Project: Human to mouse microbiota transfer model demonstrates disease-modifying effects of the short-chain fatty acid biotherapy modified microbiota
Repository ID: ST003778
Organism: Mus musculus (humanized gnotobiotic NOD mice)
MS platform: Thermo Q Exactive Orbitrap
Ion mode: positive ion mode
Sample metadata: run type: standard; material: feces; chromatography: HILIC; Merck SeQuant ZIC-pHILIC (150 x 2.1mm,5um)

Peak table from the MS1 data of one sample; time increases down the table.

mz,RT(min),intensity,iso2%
123.022,6.91,4.3e5,-
119.061,6.91,2.4e5,-
256.059,6.91,2.4e5,-
246.134,6.91,2.3e5,-
220.170,6.91,1.4e5,-
464.883,6.93,2.1e5,-
227.677,6.96,4.3e5,-
236.111,6.96,3.8e5,-
189.103,6.96,3.0e5,-
89.060,6.97,3.7e5,-
128.071,7.02,3.5e5,-
388.095,7.07,5.6e5,-
239.104,7.08,5.3e5,-
97.991,7.08,5.0e5,-
92.043,7.16,5.3e5,-
383.218,7.28,4.8e5,-
268.893,7.30,4.3e5,-
340.882,7.32,5.0e5,-
250.119,7.32,4.1e5,-
697.540,7.33,3.2e5,-
172.134,7.33,2.9e5,-
228.196,7.36,3.6e5,-
600.406,7.36,3.5e5,-
130.967,7.36,2.7e5,-
282.188,7.38,3.8e5,-
103.956,7.38,1.9e5,-
313.176,7.39,3.0e5,-
153.066,7.39,2.0e5,-
526.884,7.41,2.8e5,-
130.087,7.41,2.8e5,-
212.033,7.41,1.9e5,-
163.133,7.43,1.3e5,-
148.097,7.44,3.4e5,-
249.090,7.44,1.9e5,-
212.129,7.44,1.4e5,-
278.212,7.46,2.1e5,-
342.266,7.46,1.4e5,-
244.191,7.46,1.2e5,-
277.731,7.46,1.2e5,-
210.150,7.46,1.0e5,-
212.058,7.46,1.0e5,-
318.900,7.47,5.0e5,-
203.107,7.47,1.6e5,-
173.081,7.47,1.4e5,-
486.867,7.49,1.6e5,-
148.062,7.49,1.5e5,-
321.165,7.49,1.1e5,-
151.059,7.49,1.0e5,-
212.936,7.51,1.6e5,-
234.186,7.51,1.5e5,-
128.958,7.51,1.4e5,-
233.915,7.52,1.4e5,-
155.045,7.54,3.9e5,-
682.521,7.54,1.1e5,-
334.873,7.54,9.9e4,-
356.857,7.54,9.7e4,-
100.076,7.55,2.1e5,-
285.733,7.55,1.0e5,-
446.847,7.57,1.6e5,-
224.186,7.57,1.0e5,-
212.075,7.59,1.2e5,-
148.040,7.59,1.1e5,-
139.075,7.59,8.7e4,-
180.066,7.60,3.4e5,-
229.155,7.60,2.1e5,-
96.957,7.62,1.0e5,-
209.103,7.63,5.7e5,-
113.071,7.63,5.6e5,-
217.108,7.63,5.5e5,-
115.087,7.63,5.3e5,-
127.087,7.63,5.3e5,-
125.071,7.63,5.0e5,-
155.082,7.63,4.6e5,-
186.124,7.63,4.4e5,-
143.082,7.63,4.2e5,-
129.066,7.63,3.6e5,-
202.109,7.63,3.5e5,-
241.155,7.63,3.3e5,-
100.040,7.63,3.2e5,-
234.134,7.63,3.1e5,-
99.055,7.63,3.0e5,-
176.093,7.63,2.7e5,-
204.124,7.63,2.5e5,-
157.098,7.63,2.5e5,-
115.050,7.63,2.5e5,-
235.118,7.63,2.4e5,-
173.093,7.63,2.4e5,-
240.143,7.63,2.3e5,-
156.113,7.63,2.3e5,-
166.108,7.63,2.2e5,-
239.149,7.63,2.2e5,-
252.144,7.63,2.1e5,-
213.124,7.63,2.0e5,-
246.134,7.63,2.0e5,-
216.124,7.63,1.9e5,-
168.124,7.63,1.9e5,-
221.117,7.63,1.9e5,-
238.144,7.63,1.8e5,-
129.102,7.63,1.8e5,-
137.071,7.63,1.8e5,-
